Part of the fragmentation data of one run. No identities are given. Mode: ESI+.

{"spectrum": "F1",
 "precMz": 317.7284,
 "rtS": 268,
 "mz": [62.9284, 89.0590, 64.9267, 70.0647, 77.0385, 67.0538, 87.0434, 91.0539, 81.0688, 73.0273, 133.0854, 71.0486, 69.0695, 79.0538, 93.0688, 95.0852, 113.0594, 69.0330, 105.0691, 90.9766, 102.0664, 80.0529],
 "intensity": [100, 59, 43, 38, 35, 29, 29, 27, 26, 26, 26, 26, 24, 21, 18, 15, 15, 14, 14, 13, 12, 12]}

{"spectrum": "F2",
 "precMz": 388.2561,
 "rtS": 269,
 "mz": [62.9283, 89.0592, 64.9266, 70.0650, 67.0538, 87.0437, 91.0534, 69.0697, 71.0483, 77.0381, 79.0533, 73.0280, 93.0686, 81.0695, 95.0845, 113.0587, 133.0862, 69.0327, 65.0386, 71.0858, 105.0683, 88.0750],
 "intensity": [100, 86, 42, 39, 38, 35, 35, 33, 33, 32, 31, 21, 20, 20, 19, 16, 16, 15, 14, 13, 12, 12]}

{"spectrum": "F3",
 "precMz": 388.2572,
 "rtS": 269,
 "mz": [62.9285, 89.0590, 77.0376, 70.0647, 87.0433, 81.0689, 67.0532, 71.0481, 64.9269, 91.0534, 79.0540, 73.0279, 133.0852, 93.0695, 95.0847, 69.0695, 168.1361, 113.0590, 105.0684, 65.0379, 121.0997, 123.0809],
 "intensity": [100, 72, 45, 43, 43, 41, 36, 36, 36, 31, 28, 26, 21, 20, 20, 19, 18, 17, 14, 14, 14, 14]}

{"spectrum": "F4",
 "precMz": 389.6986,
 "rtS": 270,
 "mz": [62.9286, 89.0590, 87.0432, 64.9270, 71.0485, 77.0377, 70.0642, 67.0536, 73.0281, 79.0527, 91.0535, 95.0844, 133.0866, 69.0696, 81.0692, 69.0330, 93.0693, 168.1368, 65.0378, 107.0839, 113.0586, 80.0523],
 "intensity": [100, 71, 38, 35, 33, 31, 29, 28, 27, 26, 24, 24, 22, 22, 22, 20, 20, 18, 18, 15, 15, 14]}

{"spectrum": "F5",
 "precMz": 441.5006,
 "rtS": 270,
 "mz": [62.9286, 89.0589, 70.0646, 64.9267, 67.0539, 77.0385, 71.0486, 133.0861, 91.0532, 81.0694, 87.0443, 79.0535, 69.0692, 73.0280, 95.0854, 123.0797, 93.0693, 80.0521, 168.1363, 90.9760, 113.0587, 88.0744],
 "intensity": [100, 71, 43, 39, 32, 30, 30, 29, 28, 25, 24, 24, 24, 21, 17, 15, 14, 13, 13, 13, 12, 12]}

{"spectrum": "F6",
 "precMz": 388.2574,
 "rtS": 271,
 "mz": [62.9283, 89.0591, 67.0533, 70.0651, 64.9268, 73.0281, 71.0483, 87.0435, 91.0536, 77.0379, 80.0535, 95.0847, 81.0694, 79.0536, 113.0584, 133.0866, 69.0686, 69.0328, 93.0683, 107.0845, 71.0850, 105.0688],
 "intensity": [100, 90, 49, 45, 45, 40, 36, 35, 31, 30, 25, 25, 24, 24, 23, 22, 21, 17, 15, 15, 15, 15]}

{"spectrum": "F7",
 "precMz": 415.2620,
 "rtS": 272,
 "mz": [62.9285, 89.0588, 67.0537, 77.0381, 70.0646, 64.9262, 71.0484, 91.0536, 73.0279, 87.0432, 79.0538, 81.0694, 69.0692, 113.0588, 133.0861, 65.0379, 95.0845, 71.0852, 69.0326, 123.0801, 105.0686, 97.0646],
 "intensity": [100, 70, 43, 41, 36, 34, 31, 30, 26, 26, 25, 25, 20, 20, 20, 20, 16, 16, 15, 15, 14, 14]}

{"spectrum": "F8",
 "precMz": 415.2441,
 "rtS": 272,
 "mz": [62.9284, 89.0594, 71.0486, 64.9265, 70.0651, 77.0379, 91.0530, 79.0533, 67.0536, 87.0432, 73.0280, 133.0853, 81.0692, 123.0791, 69.0693, 93.0688, 95.0844, 113.0584, 107.0843, 97.0650, 88.0748, 65.0378],
 "intensity": [100, 71, 43, 41, 40, 36, 35, 33, 33, 29, 28, 24, 24, 20, 19, 19, 17, 17, 17, 17, 16, 15]}

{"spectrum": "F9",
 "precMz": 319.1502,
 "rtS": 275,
 "mz": [62.9285, 89.0593, 64.9263, 70.0650, 67.0532, 77.0381, 71.0485, 81.0694, 73.0277, 87.0432, 69.0692, 79.0536, 95.0844, 133.0848, 91.0528, 93.0687, 113.0590, 88.0749, 107.0840, 73.0638, 119.0843, 71.0851],
 "intensity": [100, 78, 46, 44, 41, 39, 31, 31, 30, 30, 28, 25, 25, 25, 24, 18, 18, 18, 16, 15, 14, 13]}

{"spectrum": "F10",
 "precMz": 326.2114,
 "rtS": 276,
 "mz": [62.9283, 89.0592, 67.0533, 64.9267, 70.0649, 71.0484, 87.0436, 77.0385, 91.0537, 81.0686, 73.0272, 79.0536, 133.0862, 65.0382, 69.0694, 113.0587, 95.0839, 93.0688, 168.1375, 69.0339, 109.0638, 123.0798],
 "intensity": [100, 83, 50, 48, 41, 37, 36, 33, 31, 29, 26, 22, 22, 21, 20, 19, 18, 17, 16, 16, 16, 15]}

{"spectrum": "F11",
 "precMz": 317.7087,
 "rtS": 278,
 "mz": [62.9285, 89.0589, 64.9262, 67.0537, 70.0646, 71.0489, 77.0381, 87.0429, 81.0689, 93.0692, 79.0536, 95.0841, 107.0842, 113.0585, 133.0854, 69.0690, 91.0539, 88.0747, 73.0280, 220.1674, 85.0638, 71.0849],
 "intensity": [100, 89, 49, 47, 44, 40, 29, 29, 29, 26, 26, 24, 24, 23, 21, 19, 18, 18, 17, 15, 15, 15]}

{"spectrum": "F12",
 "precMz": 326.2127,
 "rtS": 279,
 "mz": [89.0593, 62.9287, 70.0644, 67.0532, 71.0486, 77.0376, 64.9270, 91.0529, 87.0430, 79.0536, 81.0695, 133.0845, 95.0845, 69.0698, 113.0591, 73.0283, 69.0329, 107.0850, 80.0527, 93.0690, 73.0646, 71.0856],
 "intensity": [100, 89, 48, 46, 40, 38, 38, 34, 32, 26, 26, 25, 24, 23, 22, 21, 19, 19, 18, 17, 14, 14]}

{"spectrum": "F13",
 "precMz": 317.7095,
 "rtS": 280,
 "mz": [89.0589, 62.9282, 70.0645, 67.0536, 64.9267, 77.0377, 73.0275, 79.0538, 71.0484, 87.0435, 69.0696, 113.0585, 91.0534, 133.0859, 81.0698, 88.0754, 69.0329, 95.0842, 65.0378, 109.0989, 83.0486, 107.0847],
 "intensity": [100, 84, 55, 48, 40, 40, 37, 35, 34, 33, 31, 28, 28, 25, 23, 21, 21, 19, 19, 17, 16, 15]}

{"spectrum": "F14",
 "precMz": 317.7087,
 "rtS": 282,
 "mz": [62.9286, 89.0590, 67.0537, 70.0650, 77.0377, 91.0534, 113.0582, 71.0487, 73.0279, 64.9267, 87.0435, 133.0842, 81.0685, 105.0681, 79.0533, 69.0691, 95.0845, 80.0545, 88.0751, 83.0854, 107.0839, 93.0682],
 "intensity": [100, 94, 42, 41, 35, 33, 32, 31, 30, 29, 26, 23, 22, 22, 21, 21, 20, 19, 17, 17, 17, 16]}

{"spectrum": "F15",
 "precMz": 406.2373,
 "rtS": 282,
 "mz": [62.9285, 89.0591, 77.0378, 70.0648, 67.0537, 71.0486, 91.0538, 64.9265, 133.0849, 79.0536, 81.0695, 69.0692, 87.0432, 73.0277, 71.0850, 113.0587, 69.0329, 93.0686, 90.9750, 107.0848, 65.0384, 95.0844],
 "intensity": [100, 93, 62, 53, 43, 40, 38, 36, 31, 31, 30, 29, 27, 26, 24, 24, 21, 19, 19, 17, 17, 16]}

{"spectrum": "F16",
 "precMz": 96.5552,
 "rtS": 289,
 "mz": [70.0580, 62.9224, 89.0506, 77.0307, 73.0207, 88.0662, 67.0471, 64.9208, 79.0458, 87.0349, 91.0449, 69.0632, 81.0611, 71.0780, 80.0448, 71.0415, 60.0386, 80.9654, 65.0327, 73.0568, 93.0595, 68.0428],
 "intensity": [100, 78, 64, 41, 38, 36, 35, 30, 30, 27, 25, 25, 24, 21, 17, 16, 14, 13, 13, 13, 12, 11]}

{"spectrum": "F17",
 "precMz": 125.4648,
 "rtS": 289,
 "mz": [70.0582, 89.0505, 62.9223, 88.0668, 77.0308, 67.0474, 64.9204, 87.0348, 91.0454, 79.0468, 71.0779, 71.0415, 95.0753, 73.0210, 81.0607, 69.0630, 123.0674, 93.0600, 65.0315, 80.9647, 105.0588, 107.0742],
 "intensity": [100, 77, 72, 50, 40, 34, 34, 31, 29, 27, 26, 26, 25, 24, 22, 21, 16, 16, 15, 13, 13, 13]}

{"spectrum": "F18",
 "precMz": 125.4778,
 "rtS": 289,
 "mz": [70.0648, 62.9284, 88.0750, 89.0594, 77.0382, 73.0284, 64.9264, 67.0535, 79.0536, 71.0850, 71.0484, 69.0688, 87.0438, 81.0695, 95.0843, 98.9835, 91.0530, 80.0509, 90.9754, 65.0376, 93.0687, 109.0998],
 "intensity": [100, 64, 54, 51, 36, 29, 28, 26, 26, 24, 20, 19, 19, 19, 18, 16, 15, 13, 13, 11, 11, 11]}

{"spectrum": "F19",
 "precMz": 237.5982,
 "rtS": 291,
 "mz": [89.0593, 70.0648, 62.9284, 77.0380, 88.0754, 73.0277, 79.0536, 64.9263, 67.0536, 81.0690, 87.0431, 95.0847, 91.0536, 69.0690, 71.0850, 71.0492, 133.0865, 90.9756, 65.0381, 105.0696, 80.9731, 93.0686],
 "intensity": [100, 94, 73, 48, 46, 42, 39, 38, 37, 34, 31, 30, 30, 27, 24, 20, 17, 17, 17, 16, 16, 15]}

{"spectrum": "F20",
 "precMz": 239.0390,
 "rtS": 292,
 "mz": [89.0594, 62.9285, 70.0647, 67.0535, 73.0275, 77.0380, 91.0535, 87.0432, 88.0757, 133.0851, 79.0537, 64.9265, 81.0696, 69.0699, 95.0849, 71.0494, 93.0685, 98.9829, 71.0843, 80.0524, 109.1010, 123.0794],
 "intensity": [100, 87, 84, 48, 46, 45, 35, 34, 33, 32, 32, 32, 32, 27, 26, 22, 18, 18, 18, 17, 17, 17]}

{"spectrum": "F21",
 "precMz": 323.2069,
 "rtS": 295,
 "mz": [91.0538, 62.9286, 89.0589, 77.0379, 67.0536, 70.0647, 87.0436, 79.0534, 81.0687, 69.0696, 64.9265, 71.0481, 73.0277, 133.0861, 93.0689, 71.0850, 65.0379, 95.0839, 109.1004, 135.0431, 80.0539, 92.0570],
 "intensity": [100, 67, 64, 58, 45, 44, 32, 26, 25, 24, 24, 23, 20, 19, 18, 17, 16, 16, 15, 14, 14, 12]}

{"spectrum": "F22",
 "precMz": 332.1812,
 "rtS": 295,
 "mz": [91.0450, 62.9226, 89.0508, 77.0305, 70.0580, 67.0476, 79.0466, 73.0214, 64.9207, 81.0617, 69.0632, 135.0297, 88.0672, 87.0350, 105.0592, 71.0781, 95.0765, 63.0169, 93.0594, 123.0677, 71.0416, 65.0317],
 "intensity": [100, 71, 62, 50, 37, 28, 27, 23, 23, 22, 20, 19, 19, 18, 18, 18, 17, 17, 15, 15, 15, 14]}

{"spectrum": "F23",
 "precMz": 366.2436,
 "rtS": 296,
 "mz": [91.0537, 89.0588, 62.9281, 77.0384, 70.0644, 79.0536, 64.9262, 87.0436, 67.0538, 95.0850, 81.0697, 135.0431, 69.0693, 71.0481, 88.0750, 133.0868, 73.0270, 105.0687, 63.0224, 107.0492, 71.0854, 65.0381],
 "intensity": [100, 44, 43, 42, 30, 24, 20, 19, 19, 18, 17, 17, 15, 15, 15, 14, 13, 13, 12, 12, 11, 11]}

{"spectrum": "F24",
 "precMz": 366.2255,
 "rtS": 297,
 "mz": [91.0537, 70.0646, 62.9284, 89.0591, 77.0383, 67.0537, 65.0379, 88.0744, 73.0283, 71.0854, 79.0533, 87.0434, 81.0691, 64.9266, 92.0566, 135.0429, 69.0690, 133.0849, 93.0685, 71.0485, 63.0224, 107.0483],
 "intensity": [100, 32, 30, 29, 24, 14, 14, 13, 12, 11, 11, 11, 11, 11, 9, 9, 9, 8, 7, 7, 6, 6]}

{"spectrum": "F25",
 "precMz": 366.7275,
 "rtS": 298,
 "mz": [91.0536, 70.0649, 89.0591, 62.9287, 77.0379, 88.0751, 69.0689, 67.0535, 79.0539, 73.0275, 65.0383, 81.0687, 71.0846, 87.0433, 64.9268, 133.0854, 105.0687, 95.0843, 93.0688, 92.0569, 107.0489, 71.0490],
 "intensity": [100, 61, 34, 28, 24, 20, 15, 14, 13, 12, 12, 12, 12, 12, 10, 8, 8, 8, 7, 7, 7, 7]}

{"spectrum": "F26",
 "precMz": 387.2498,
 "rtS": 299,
 "mz": [70.0649, 91.0539, 89.0589, 62.9286, 77.0382, 88.0749, 67.0536, 135.0428, 71.0851, 79.0532, 64.9268, 133.0851, 87.0439, 69.0694, 105.0680, 95.0843, 73.0281, 107.0481, 81.0690, 71.0486, 63.0223, 161.0957],
 "intensity": [100, 52, 41, 40, 39, 32, 22, 15, 15, 15, 15, 13, 12, 12, 11, 11, 10, 10, 10, 9, 9, 8]}

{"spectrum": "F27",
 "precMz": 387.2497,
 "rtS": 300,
 "mz": [70.0646, 89.0591, 77.0382, 91.0539, 62.9284, 88.0752, 79.0536, 87.0433, 67.0545, 135.0434, 64.9266, 73.0279, 71.0487, 69.0692, 81.0698, 71.0845, 95.0845, 63.0224, 93.0690, 107.0481, 65.0381, 133.0860],
 "intensity": [100, 62, 54, 50, 44, 41, 29, 25, 24, 23, 21, 21, 21, 19, 19, 18, 18, 15, 15, 14, 14, 13]}

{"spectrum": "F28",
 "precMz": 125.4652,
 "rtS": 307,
 "mz": [89.0502, 62.9223, 77.0304, 67.0470, 70.0573, 81.0616, 91.0448, 64.9201, 69.0627, 95.0757, 71.0779, 79.0455, 73.0202, 88.0667, 71.0417, 93.0594, 87.0347, 80.0425, 109.0892, 107.0732, 83.0758, 105.0589],
 "intensity": [100, 62, 60, 48, 45, 35, 33, 32, 29, 27, 27, 26, 26, 22, 21, 21, 20, 15, 15, 14, 13, 13]}

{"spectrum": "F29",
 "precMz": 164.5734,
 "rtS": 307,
 "mz": [89.0509, 62.9224, 77.0306, 70.0580, 91.0455, 67.0471, 69.0629, 79.0462, 81.0618, 73.0210, 71.0780, 71.0419, 87.0358, 64.9206, 95.0758, 105.0590, 88.0663, 93.0606, 109.0894, 83.0770, 65.0315, 133.0733],
 "intensity": [100, 57, 54, 42, 40, 35, 34, 32, 30, 28, 24, 24, 23, 23, 20, 18, 17, 16, 14, 14, 14, 14]}

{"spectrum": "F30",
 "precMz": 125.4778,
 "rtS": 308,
 "mz": [89.0589, 62.9285, 77.0380, 67.0539, 91.0536, 70.0643, 79.0534, 81.0691, 87.0430, 64.9266, 71.0849, 95.0851, 88.0747, 69.0694, 105.0684, 71.0490, 83.0850, 73.0272, 65.0384, 93.0684, 109.1007, 80.0505],
 "intensity": [100, 63, 61, 40, 39, 39, 36, 36, 35, 34, 34, 27, 24, 24, 23, 22, 21, 20, 18, 18, 18, 16]}

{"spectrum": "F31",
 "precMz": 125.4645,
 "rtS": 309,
 "mz": [89.0506, 62.9220, 67.0468, 77.0301, 70.0574, 69.0624, 91.0445, 71.0783, 81.0609, 95.0749, 64.9203, 87.0351, 88.0660, 79.0462, 71.0412, 73.0202, 93.0593, 85.0920, 80.0455, 105.0589, 123.0685, 65.0307],
 "intensity": [100, 74, 52, 48, 48, 38, 37, 33, 33, 32, 29, 27, 27, 26, 24, 23, 20, 15, 15, 15, 13, 13]}

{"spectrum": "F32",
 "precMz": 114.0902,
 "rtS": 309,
 "mz": [89.0592, 62.9283, 70.0647, 77.0378, 67.0536, 91.0538, 71.0847, 69.0693, 87.0431, 81.0687, 64.9269, 95.0850, 79.0540, 73.0277, 88.0750, 93.0687, 83.0845, 85.1005, 71.0490, 107.0827, 101.0582, 69.0326],
 "intensity": [100, 60, 56, 55, 47, 43, 36, 32, 31, 31, 31, 26, 23, 22, 20, 18, 17, 17, 15, 14, 14, 13]}

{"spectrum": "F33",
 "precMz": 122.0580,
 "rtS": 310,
 "mz": [89.0588, 62.9285, 70.0647, 77.0378, 67.0534, 91.0536, 69.0691, 95.0845, 87.0435, 71.0848, 64.9261, 79.0537, 81.0690, 88.0745, 71.0487, 73.0272, 93.0692, 105.0693, 97.0633, 119.0851, 83.0845, 115.0525],
 "intensity": [100, 65, 46, 45, 43, 42, 38, 35, 34, 32, 28, 27, 27, 25, 21, 18, 18, 15, 13, 12, 12, 12]}

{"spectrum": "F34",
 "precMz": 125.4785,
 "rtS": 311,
 "mz": [89.0591, 62.9285, 70.0649, 91.0537, 67.0539, 87.0434, 77.0382, 69.0695, 81.0694, 79.0537, 71.0852, 73.0278, 64.9262, 95.0851, 71.0484, 93.0686, 65.0383, 105.0685, 123.0803, 83.0845, 109.1001, 107.0842],
 "intensity": [100, 54, 44, 43, 39, 38, 36, 35, 33, 31, 28, 28, 27, 21, 20, 20, 20, 17, 17, 17, 16, 15]}

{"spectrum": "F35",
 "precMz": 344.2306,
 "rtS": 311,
 "mz": [89.0592, 62.9285, 77.0376, 70.0652, 67.0537, 81.0693, 69.0696, 91.0534, 95.0851, 87.0431, 64.9267, 71.0487, 71.0848, 93.0693, 133.0845, 79.0541, 73.0274, 83.0850, 88.0749, 65.0383, 105.0694, 107.0845],
 "intensity": [100, 70, 55, 39, 37, 37, 37, 31, 31, 29, 29, 25, 24, 22, 21, 20, 19, 19, 18, 17, 15, 13]}

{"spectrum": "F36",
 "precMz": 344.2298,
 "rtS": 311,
 "mz": [89.0588, 62.9286, 91.0534, 77.0380, 70.0652, 87.0433, 67.0539, 81.0695, 64.9267, 71.0849, 73.0280, 95.0851, 79.0542, 69.0696, 71.0486, 65.0390, 73.0635, 133.0862, 93.0700, 121.0998, 109.1008, 88.0748],
 "intensity": [100, 66, 50, 47, 39, 39, 38, 36, 32, 31, 30, 28, 24, 24, 24, 21, 19, 18, 17, 16, 15, 14]}

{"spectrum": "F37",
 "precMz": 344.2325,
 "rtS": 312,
 "mz": [89.0589, 62.9285, 70.0648, 77.0383, 67.0537, 91.0535, 64.9267, 69.0693, 87.0432, 71.0851, 95.0849, 81.0694, 79.0535, 71.0486, 93.0694, 133.0872, 105.0689, 73.0279, 109.1007, 65.0381, 107.0848, 60.0443],
 "intensity": [100, 55, 52, 43, 38, 35, 33, 31, 30, 29, 26, 25, 23, 23, 21, 20, 17, 17, 16, 15, 14, 12]}

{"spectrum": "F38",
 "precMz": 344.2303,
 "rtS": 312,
 "mz": [89.0589, 62.9284, 77.0379, 70.0648, 67.0538, 81.0691, 91.0534, 69.0691, 87.0434, 71.0849, 95.0842, 79.0536, 64.9265, 73.0277, 71.0486, 93.0689, 133.0845, 65.0377, 88.0750, 60.0441, 107.0836, 83.0843],
 "intensity": [100, 56, 45, 41, 40, 36, 34, 32, 30, 30, 28, 26, 25, 24, 24, 23, 22, 20, 19, 17, 15, 14]}

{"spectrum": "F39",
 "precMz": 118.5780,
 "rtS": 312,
 "mz": [89.0593, 62.9286, 77.0379, 70.0645, 71.0849, 67.0536, 69.0699, 95.0846, 81.0692, 64.9266, 87.0434, 91.0534, 79.0531, 93.0688, 105.0689, 73.0280, 71.0487, 88.0753, 60.0440, 83.0845, 109.1003, 65.0378],
 "intensity": [100, 60, 44, 43, 36, 35, 32, 27, 26, 25, 23, 23, 20, 18, 18, 17, 16, 16, 15, 15, 12, 12]}

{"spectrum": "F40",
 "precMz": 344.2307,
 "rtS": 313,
 "mz": [89.0591, 62.9284, 70.0647, 67.0536, 91.0543, 81.0691, 64.9265, 87.0432, 77.0383, 71.0852, 95.0848, 69.0684, 73.0274, 79.0531, 60.0437, 71.0485, 133.0846, 83.0844, 93.0687, 109.1006, 107.0846, 85.1003],
 "intensity": [100, 57, 43, 37, 32, 32, 29, 27, 27, 25, 24, 23, 22, 22, 21, 20, 18, 16, 15, 15, 14, 13]}

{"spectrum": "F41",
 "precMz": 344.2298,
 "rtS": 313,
 "mz": [89.0590, 62.9285, 70.0648, 69.0692, 77.0379, 67.0534, 81.0692, 91.0534, 79.0537, 71.0847, 73.0279, 64.9267, 95.0849, 71.0486, 87.0430, 133.0850, 65.0380, 93.0686, 105.0689, 60.0439, 83.0857, 88.0744],
 "intensity": [100, 51, 39, 37, 36, 34, 30, 29, 27, 25, 24, 24, 23, 20, 19, 16, 16, 15, 15, 15, 14, 14]}

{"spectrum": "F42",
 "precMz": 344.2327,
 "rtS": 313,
 "mz": [89.0588, 62.9284, 67.0541, 70.0650, 77.0380, 81.0689, 69.0692, 73.0277, 64.9269, 71.0485, 95.0848, 91.0533, 71.0849, 87.0438, 60.0446, 88.0748, 133.0853, 83.0850, 79.0541, 93.0684, 65.0380, 107.0480],
 "intensity": [100, 65, 54, 47, 42, 38, 34, 31, 29, 28, 28, 27, 26, 25, 23, 23, 21, 21, 21, 21, 20, 15]}

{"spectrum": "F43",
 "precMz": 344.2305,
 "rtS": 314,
 "mz": [89.0590, 62.9282, 70.0649, 60.0439, 77.0381, 67.0540, 81.0691, 91.0534, 71.0849, 69.0692, 79.0536, 64.9266, 71.0482, 95.0849, 87.0435, 93.0692, 88.0749, 133.0875, 73.0279, 105.0684, 65.0383, 90.9763],
 "intensity": [100, 56, 43, 37, 36, 35, 31, 30, 30, 28, 27, 27, 25, 24, 24, 24, 22, 20, 14, 14, 13, 12]}

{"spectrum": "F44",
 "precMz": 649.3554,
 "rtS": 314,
 "mz": [89.0590, 62.9286, 70.0647, 77.0381, 60.0439, 91.0534, 67.0536, 81.0693, 79.0532, 71.0846, 69.0691, 87.0431, 64.9268, 95.0847, 73.0278, 133.0854, 71.0486, 83.0852, 93.0690, 109.1002, 107.0846, 85.1003],
 "intensity": [100, 56, 45, 39, 35, 30, 30, 30, 29, 28, 23, 23, 22, 21, 19, 18, 17, 17, 17, 17, 16, 15]}

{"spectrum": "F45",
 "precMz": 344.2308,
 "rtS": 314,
 "mz": [89.0592, 62.9286, 77.0381, 67.0533, 70.0650, 91.0539, 60.0439, 81.0687, 87.0431, 71.0850, 73.0277, 71.0485, 69.0690, 64.9262, 79.0538, 133.0849, 95.0850, 65.0380, 83.0848, 93.0695, 109.0998, 85.1004],
 "intensity": [100, 50, 46, 37, 36, 35, 33, 30, 28, 28, 24, 23, 23, 22, 21, 20, 18, 17, 17, 15, 14, 14]}

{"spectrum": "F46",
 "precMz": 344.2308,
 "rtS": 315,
 "mz": [89.0592, 62.9286, 60.0437, 77.0381, 91.0528, 69.0695, 70.0651, 71.0850, 67.0534, 81.0691, 87.0434, 73.0279, 79.0534, 71.0482, 64.9261, 95.0845, 133.0852, 85.1003, 93.0691, 80.0516, 107.0846, 83.0855],
 "intensity": [100, 53, 38, 37, 36, 30, 30, 30, 29, 24, 23, 22, 22, 20, 20, 20, 18, 14, 13, 13, 12, 12]}

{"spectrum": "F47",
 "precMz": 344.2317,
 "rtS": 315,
 "mz": [89.0592, 62.9286, 60.0438, 77.0381, 91.0533, 70.0645, 69.0700, 67.0542, 87.0430, 71.0851, 71.0484, 81.0695, 64.9269, 79.0537, 93.0688, 95.0846, 105.0682, 88.0752, 133.0853, 65.0386, 73.0281, 85.1004],
 "intensity": [100, 74, 54, 46, 40, 39, 39, 35, 33, 30, 28, 26, 26, 24, 23, 22, 20, 20, 19, 18, 17, 16]}

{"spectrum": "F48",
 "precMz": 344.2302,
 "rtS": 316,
 "mz": [89.0594, 62.9285, 60.0439, 77.0379, 70.0654, 67.0537, 81.0700, 69.0692, 71.0846, 79.0537, 91.0533, 64.9267, 133.0859, 95.0849, 87.0438, 73.0276, 71.0486, 93.0695, 73.0644, 88.0746, 65.0382, 109.1001],
 "intensity": [100, 60, 44, 40, 35, 34, 33, 32, 29, 28, 27, 27, 26, 26, 25, 23, 19, 17, 16, 15, 13, 13]}

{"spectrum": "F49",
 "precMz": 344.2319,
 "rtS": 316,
 "mz": [89.0593, 62.9284, 77.0379, 70.0650, 79.0536, 60.0440, 91.0534, 67.0530, 71.0847, 64.9267, 133.0855, 81.0690, 71.0483, 69.0692, 93.0692, 95.0847, 87.0431, 73.0281, 65.0379, 85.1005, 88.0753, 109.0997],
 "intensity": [100, 62, 54, 42, 39, 36, 35, 34, 34, 32, 30, 30, 28, 27, 26, 25, 23, 21, 18, 18, 17, 17]}

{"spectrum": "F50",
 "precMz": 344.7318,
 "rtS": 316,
 "mz": [89.0591, 62.9285, 60.0439, 91.0535, 67.0537, 70.0648, 77.0377, 71.0853, 87.0431, 69.0693, 64.9263, 81.0695, 71.0488, 95.0852, 79.0536, 73.0284, 133.0860, 93.0686, 85.1006, 88.0754, 105.0684, 109.0994],
 "intensity": [100, 55, 39, 38, 38, 34, 32, 32, 31, 26, 26, 25, 25, 22, 22, 20, 20, 17, 16, 15, 14, 12]}

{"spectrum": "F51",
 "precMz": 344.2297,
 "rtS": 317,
 "mz": [89.0591, 62.9281, 70.0649, 67.0532, 91.0537, 60.0438, 77.0377, 73.0278, 71.0848, 81.0698, 87.0432, 64.9268, 133.0861, 69.0692, 79.0538, 95.0850, 93.0693, 83.0850, 80.0537, 65.0380, 105.0690, 109.0997],
 "intensity": [100, 65, 50, 49, 47, 41, 34, 32, 32, 31, 31, 30, 29, 28, 27, 26, 25, 18, 18, 17, 17, 17]}

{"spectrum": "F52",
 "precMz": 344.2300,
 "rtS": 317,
 "mz": [89.0591, 62.9287, 77.0385, 60.0438, 70.0646, 67.0535, 69.0693, 91.0537, 95.0847, 71.0847, 81.0692, 64.9269, 87.0438, 105.0696, 93.0684, 79.0537, 65.0379, 71.0495, 88.0748, 73.0281, 83.0850, 133.0858],
 "intensity": [100, 56, 45, 42, 41, 36, 32, 31, 29, 28, 26, 24, 22, 22, 21, 20, 17, 17, 17, 16, 15, 14]}

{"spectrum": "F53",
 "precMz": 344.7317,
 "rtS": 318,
 "mz": [89.0590, 62.9287, 67.0534, 77.0379, 70.0647, 91.0535, 79.0539, 81.0691, 65.0380, 87.0433, 93.0693, 133.0846, 69.0695, 71.0489, 60.0441, 64.9266, 71.0852, 95.0842, 83.0854, 73.0647, 88.0749, 73.0282],
 "intensity": [100, 68, 47, 47, 45, 37, 36, 34, 32, 29, 29, 27, 24, 23, 23, 22, 22, 22, 17, 17, 16, 15]}

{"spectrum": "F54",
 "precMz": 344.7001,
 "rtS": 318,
 "mz": [89.0508, 62.9228, 67.0473, 70.0585, 71.0786, 79.0466, 65.0316, 91.0449, 77.0305, 81.0623, 64.9204, 69.0631, 87.0351, 60.0387, 73.0215, 133.0730, 95.0752, 93.0607, 105.0601, 71.0411, 123.0679, 83.0767],
 "intensity": [100, 54, 43, 35, 33, 30, 28, 27, 27, 25, 24, 24, 24, 22, 21, 20, 20, 18, 15, 15, 15, 15]}

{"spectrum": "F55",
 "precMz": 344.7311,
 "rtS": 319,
 "mz": [89.0592, 62.9286, 77.0378, 91.0536, 67.0533, 70.0646, 81.0689, 69.0701, 93.0689, 79.0536, 64.9262, 71.0488, 95.0847, 87.0435, 60.0438, 73.0280, 71.0848, 65.0382, 133.0840, 121.0999, 105.0683, 123.0790],
 "intensity": [100, 69, 50, 50, 44, 36, 33, 31, 30, 29, 28, 28, 27, 26, 24, 24, 24, 24, 21, 19, 19, 18]}

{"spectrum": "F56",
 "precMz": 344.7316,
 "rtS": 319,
 "mz": [89.0593, 62.9284, 77.0384, 70.0645, 67.0534, 81.0689, 91.0536, 69.0697, 65.0379, 87.0429, 71.0848, 95.0848, 60.0437, 64.9267, 93.0691, 73.0276, 79.0538, 88.0749, 105.0700, 71.0486, 83.0843, 133.0859],
 "intensity": [100, 58, 46, 43, 41, 38, 36, 34, 29, 28, 28, 28, 26, 25, 25, 25, 22, 19, 19, 18, 18, 17]}

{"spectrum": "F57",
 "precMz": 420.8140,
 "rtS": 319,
 "mz": [89.0589, 62.9286, 70.0646, 67.0536, 77.0379, 79.0532, 81.0694, 69.0693, 64.9267, 65.0384, 91.0543, 73.0282, 71.0850, 87.0436, 71.0477, 133.0848, 93.0689, 95.0840, 107.0845, 123.0801, 121.0996, 83.0847],
 "intensity": [100, 58, 47, 41, 40, 39, 38, 36, 35, 34, 33, 27, 24, 24, 23, 22, 20, 20, 19, 18, 18, 17]}

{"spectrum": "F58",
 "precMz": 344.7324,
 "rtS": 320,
 "mz": [89.0590, 77.0382, 62.9284, 70.0645, 91.0536, 67.0535, 71.0853, 81.0695, 69.0694, 79.0540, 64.9268, 65.0379, 71.0490, 87.0431, 95.0853, 133.0858, 73.0282, 83.0848, 60.0451, 123.0796, 93.0694, 119.0850],
 "intensity": [100, 51, 50, 40, 39, 38, 37, 35, 31, 29, 28, 28, 25, 24, 24, 21, 20, 20, 19, 18, 16, 16]}

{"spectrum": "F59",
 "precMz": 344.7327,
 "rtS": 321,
 "mz": [89.0593, 62.9282, 70.0643, 77.0381, 81.0697, 91.0537, 65.0379, 67.0539, 73.0275, 69.0688, 79.0538, 64.9266, 71.0849, 93.0687, 95.0838, 87.0432, 133.0859, 71.0484, 88.0752, 131.0814, 105.0692, 109.0997],
 "intensity": [100, 56, 42, 41, 39, 38, 37, 32, 30, 29, 28, 26, 26, 22, 22, 22, 21, 20, 17, 16, 15, 14]}

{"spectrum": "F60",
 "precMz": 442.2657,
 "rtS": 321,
 "mz": [89.0593, 62.9288, 77.0379, 67.0536, 91.0537, 65.0381, 70.0653, 79.0537, 69.0695, 71.0849, 73.0277, 87.0434, 64.9267, 81.0686, 88.0754, 95.0856, 133.0864, 71.0487, 109.1002, 83.0854, 105.0688, 123.0798],
 "intensity": [100, 68, 46, 44, 39, 36, 32, 31, 30, 29, 28, 27, 26, 23, 21, 21, 20, 19, 18, 17, 17, 17]}

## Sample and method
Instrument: 6540 Q-TOF LC/MS
Preparation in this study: Purified toxin standards analysed by reverse-phase LC-MS/MS on an Agilent 6540 Q-TOF.
Study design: Each run is a single purified toxin, so there are no biological comparison groups.
Material: azaspiracid AZA-33
Run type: standard
Project: MetaboLights MTBLS599 - GNPS Marine toxins spectral database for dereplication purpose
Keywords: GNPS Metabolomics MetaboLights
Accession: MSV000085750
